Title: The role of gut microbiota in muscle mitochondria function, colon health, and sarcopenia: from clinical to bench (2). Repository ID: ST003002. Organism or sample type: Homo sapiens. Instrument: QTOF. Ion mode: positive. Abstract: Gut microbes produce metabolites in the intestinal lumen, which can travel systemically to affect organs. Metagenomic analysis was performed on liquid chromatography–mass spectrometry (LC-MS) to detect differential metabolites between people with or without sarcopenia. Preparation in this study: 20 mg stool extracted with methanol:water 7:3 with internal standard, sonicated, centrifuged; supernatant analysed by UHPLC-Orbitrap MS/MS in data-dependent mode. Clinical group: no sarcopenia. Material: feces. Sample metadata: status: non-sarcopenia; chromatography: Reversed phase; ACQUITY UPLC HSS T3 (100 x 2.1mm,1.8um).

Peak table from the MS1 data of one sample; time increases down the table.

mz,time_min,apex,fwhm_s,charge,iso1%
309.205,7.45,7.0e2,38,-,-
186.119,7.46,2.5e2,8,-,-
251.201,7.47,6.4e2,20,-,-
237.185,7.47,2.8e2,8,-,-
337.198,7.47,2.7e2,3,-,-
583.252,7.49,7.9e2,3,-,-
373.273,7.51,7.1e2,3,-,-
408.310,7.51,6.5e2,2,-,-
413.266,7.51,5.4e2,2,-,-
888.516,7.51,4.1e2,2,-,-
81.070,7.51,3.1e2,6,-,-
768.536,7.58,9.1e2,2,-,-
407.302,7.58,7.1e2,3,-,-
474.227,7.58,5.4e2,2,-,-
434.311,7.59,5.0e2,3,-,-
346.258,7.62,5.1e2,6,-,-
599.392,7.62,4.6e2,3,-,-
328.248,7.63,4.9e2,53,-,-
426.260,7.64,5.4e2,3,-,-
279.232,7.64,2.7e2,3,-,-
803.540,7.65,6.2e2,2,-,-
322.274,7.65,5.0e2,3,-,-
362.266,7.65,4.5e2,2,-,-
373.273,7.65,3.5e2,2,-,-
311.222,7.66,4.3e2,6,-,-
416.335,7.68,3.4e2,3,-,-
82.998,7.69,2.5e2,4,-,-
714.492,7.72,6.8e2,5,1,53
295.118,7.72,6.4e2,3,-,-
515.276,7.72,2.5e2,3,-,-
846.439,7.73,9.9e2,2,1,40
446.253,7.73,9.8e2,5,1,30
397.200,7.73,4.7e2,4,-,-
867.369,7.73,4.5e2,2,-,-
89.060,7.73,3.6e2,12,-,-
473.264,7.73,1.1e3,5,1,43
107.086,7.73,7.4e2,4,-,-
77.039,7.73,4.1e2,3,-,-
104.062,7.73,3.2e2,3,-,-
716.504,7.77,3.7e2,6,-,-
372.310,7.78,8.9e2,7,-,-
490.352,7.78,5.5e2,5,-,-
346.259,7.80,4.6e2,29,-,-
293.210,7.81,7.7e2,22,-,-
251.201,7.81,6.5e2,25,-,-
94.041,7.85,4.0e2,36,-,-
228.197,7.85,3.2e2,5,-,-
480.211,7.86,4.2e2,2,-,-
304.299,7.88,9.3e2,5,-,-
321.240,7.88,7.4e2,22,-,-
99.980,7.91,3.0e2,7,-,-
82.998,7.91,2.9e2,3,-,-
229.140,7.92,3.4e2,8,-,-
453.166,7.96,9.1e2,4,-,-
119.085,7.96,8.5e2,3,-,-
442.352,7.98,4.5e2,4,-,-
462.258,7.99,6.6e2,4,-,-
124.024,8.00,8.6e2,136,-,-
229.141,8.02,3.1e2,7,-,-
207.158,8.03,3.4e2,4,-,-
262.981,8.06,7.3e2,36,-,-
386.326,8.06,6.1e2,6,-,-
80.948,8.06,4.2e2,10,-,-
89.060,8.06,3.2e2,8,-,-
107.070,8.06,2.8e2,4,-,-
361.234,8.07,3.0e2,3,-,-
453.167,8.08,4.5e2,3,-,-
339.252,8.08,3.9e2,2,-,-
432.238,8.09,9.9e2,3,-,-
119.085,8.09,7.1e2,3,-,-
457.292,8.09,3.4e2,3,-,-
300.290,8.10,4.9e2,26,-,-
349.199,8.11,3.7e2,2,-,-
892.549,8.12,9.9e2,2,1,39
375.289,8.12,9.1e2,3,-,-
459.345,8.12,7.4e2,2,-,-
277.180,8.12,4.4e2,2,-,-
332.279,8.12,4.2e2,19,-,-
409.342,8.12,4.0e2,2,-,-
517.349,8.13,4.4e2,5,-,-
431.254,8.13,3.7e2,2,-,-
803.453,8.13,6.1e2,2,-,-
466.352,8.13,4.8e2,2,-,-
81.070,8.14,3.4e2,8,-,-
591.315,8.14,2.9e2,2,-,-
462.259,8.15,1.0e3,3,-,-
845.462,8.15,5.8e2,2,-,-
311.221,8.17,4.6e2,49,-,-
531.227,8.18,4.3e2,2,-,-
349.199,8.20,2.5e2,3,-,-
80.948,8.22,2.9e2,10,-,-
229.141,8.23,3.9e2,5,-,-
570.914,8.23,2.9e2,4,-,-
379.151,8.24,4.6e2,2,-,-
418.389,8.26,9.9e2,5,1,31
240.987,8.26,3.2e2,6,-,-
320.228,8.26,3.0e2,6,-,-
472.339,8.27,3.0e2,6,-,-
207.158,8.27,2.9e2,5,-,-
332.279,8.28,4.6e2,51,-,-
286.310,8.29,4.4e2,4,-,-
81.070,8.29,3.0e2,3,-,-
440.337,8.30,4.4e2,2,-,-
314.269,8.32,9.8e2,47,-,-
413.265,8.32,3.0e2,2,-,-
349.199,8.34,4.5e2,3,-,-
277.179,8.35,4.3e2,2,-,-
298.246,8.35,3.9e2,36,-,-
441.336,8.35,2.8e2,8,-,-
309.205,8.36,8.3e2,6,-,-
94.041,8.36,3.9e2,43,-,-
476.303,8.37,1.1e3,3,1,45
346.258,8.37,3.3e2,9,-,-
591.318,8.37,2.7e2,5,-,-
515.332,8.40,2.8e2,3,-,-
289.141,8.42,3.9e2,2,-,-
517.349,8.42,3.0e2,8,-,-
98.962,8.43,3.1e2,6,-,-
158.997,8.44,2.9e2,10,-,-
392.254,8.50,7.4e2,3,-,-
400.378,8.50,4.4e2,7,-,-
351.214,8.51,4.4e2,62,-,-
437.193,8.52,9.4e2,3,-,-
415.211,8.52,7.4e2,4,-,-
89.060,8.52,3.1e2,8,-,-
262.981,8.53,6.3e2,47,-,-
338.968,8.53,3.7e2,15,-,-
328.247,8.54,3.6e2,2,-,-
186.119,8.55,2.8e2,8,-,-
207.159,8.56,2.4e2,9,-,-
537.214,8.57,8.9e2,3,-,-
515.233,8.57,6.7e2,3,-,-
320.228,8.57,3.6e2,16,-,-
347.219,8.58,8.0e2,3,-,-
325.237,8.58,6.6e2,2,-,-
307.227,8.58,3.9e2,2,-,-
229.140,8.59,3.3e2,17,-,-
269.211,8.60,2.3e2,5,-,-
337.235,8.61,8.7e2,56,-,-
157.974,8.61,6.2e2,62,-,-
245.151,8.63,9.7e2,4,-,-
445.331,8.64,4.5e2,3,-,-
158.997,8.65,3.0e2,6,-,-
515.333,8.67,3.2e2,13,-,-
475.341,8.67,2.9e2,4,-,-
444.367,8.68,3.5e2,5,-,-
498.256,8.69,4.0e2,2,-,-
499.238,8.72,7.5e2,3,-,-
158.963,8.73,2.6e2,4,-,-
311.221,8.77,3.2e2,8,-,-
104.107,8.78,5.3e2,4,-,-
443.351,8.79,5.8e2,19,-,-
425.342,8.79,5.0e2,24,-,-
501.354,8.81,8.1e2,14,-,-
332.332,8.81,4.9e2,6,-,-
351.250,8.81,4.2e2,2,-,-
329.268,8.81,3.1e2,4,-,-
320.228,8.85,3.7e2,30,-,-
207.159,8.87,3.8e2,5,-,-
82.999,8.92,2.6e2,3,-,-
80.948,8.94,3.8e2,36,-,-
887.474,8.96,5.5e2,3,-,-
298.246,9.01,2.9e2,4,-,-
438.297,9.03,5.2e2,3,-,-
229.141,9.03,3.7e2,36,-,-
349.273,9.03,3.1e2,4,-,-
457.277,9.05,6.2e2,8,-,-
581.275,9.05,5.4e2,3,-,-
452.321,9.06,6.1e2,17,-,-
207.159,9.06,3.7e2,33,-,-
186.119,9.06,2.6e2,4,-,-
293.210,9.06,7.1e2,5,-,-
570.916,9.06,2.9e2,3,-,-
529.889,9.10,5.7e2,138,-,-
482.360,9.11,3.2e2,4,-,-
158.964,9.15,3.5e2,22,-,-
425.341,9.18,5.1e2,9,-,-
501.354,9.19,9.6e2,10,-,-
271.241,9.21,7.3e2,3,-,-
289.253,9.21,5.1e2,3,-,-
402.394,9.22,4.5e2,5,-,-
502.358,9.23,3.2e2,5,-,-
383.279,9.23,2.9e2,2,-,-
104.993,9.26,1.0e3,87,-,-
322.273,9.28,4.8e2,2,-,-
452.371,9.30,4.9e2,7,-,-
330.264,9.31,6.9e2,5,-,-
401.345,9.31,2.8e2,4,-,-
293.210,9.35,2.9e2,3,-,-
532.336,9.35,7.5e2,5,-,-
295.227,9.35,3.8e2,8,-,-
457.278,9.35,2.8e2,3,-,-
497.323,9.39,4.1e2,3,-,-
158.964,9.39,3.9e2,32,-,-
395.276,9.40,4.8e2,4,-,-
89.060,9.40,3.8e2,4,-,-
391.224,9.45,6.2e2,3,-,-
317.247,9.45,7.8e2,3,-,-
411.322,9.46,4.3e2,3,-,-
351.214,9.49,3.4e2,3,-,-
